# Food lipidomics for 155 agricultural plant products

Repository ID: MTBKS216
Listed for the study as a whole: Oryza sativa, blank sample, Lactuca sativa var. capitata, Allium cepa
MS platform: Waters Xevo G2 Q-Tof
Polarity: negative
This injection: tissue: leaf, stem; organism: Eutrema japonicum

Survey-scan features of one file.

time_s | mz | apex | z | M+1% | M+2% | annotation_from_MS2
4 | 187.858 | 1.0e3 | - | - | - |
8 | 219.845 | 1.0e3 | - | - | - |
13 | 178.839 | 1.2e3 | - | - | - |
13 | 358.027 | 2.5e3 | - | - | - |
13 | 464.073 | 1.6e3 | - | - | - |
13 | 176.841 | 1.0e3 | - | - | - |
13 | 593.154 | 1.5e3 | 1 | 18 | - |
14 | 199.849 | 7.4e2 | - | - | - |
15 | 341.108 | 7.3e3 | 1 | 13 | - |
15 | 222.854 | 2.0e3 | - | - | - |
15 | 101.024 | 1.5e3 | - | - | - |
15 | 739.210 | 1.1e3 | 1 | 40 | - |
16 | 385.112 | 5.1e3 | 1 | 17 | 24 |
16 | 179.054 | 4.0e3 | 1 | 7 | - |
16 | 431.099 | 3.9e3 | 1 | 22 | - |
16 | 113.023 | 2.5e3 | - | - | - |
16 | 529.126 | 1.9e3 | - | - | - |
16 | 143.029 | 1.8e3 | - | - | - |
16 | 161.044 | 8.5e2 | - | - | - |
17 | 172.026 | 5.6e3 | - | - | - |
17 | 187.050 | 3.2e3 | - | - | - |
17 | 145.060 | 2.9e3 | - | - | - |
17 | 171.019 | 2.2e3 | - | - | - |
17 | 357.059 | 1.9e3 | - | - | - |
17 | 129.018 | 1.7e3 | - | - | - |
17 | 219.051 | 1.6e3 | - | - | - |
17 | 223.060 | 9.6e2 | - | - | - |
17 | 127.051 | 8.8e2 | - | - | - |
17 | 449.108 | 7.9e2 | - | - | - |
18 | 173.007 | 1.7e4 | - | - | - |
18 | 142.997 | 1.2e4 | 1 | 5 | - |
18 | 112.987 | 5.1e3 | 1 | 8 | - |
18 | 274.071 | 1.8e3 | - | - | - |
18 | 175.022 | 1.6e3 | - | - | - |
18 | 461.110 | 1.3e3 | 1 | 39 | - |
18 | 111.008 | 1.0e3 | - | - | - |
18 | 115.002 | 8.2e2 | - | - | - |
19 | 447.092 | 1.3e4 | 1 | 29 | - | C21H19O11-
19 | 202.991 | 1.6e3 | - | - | - |
19 | 145.009 | 8.3e2 | - | - | - |
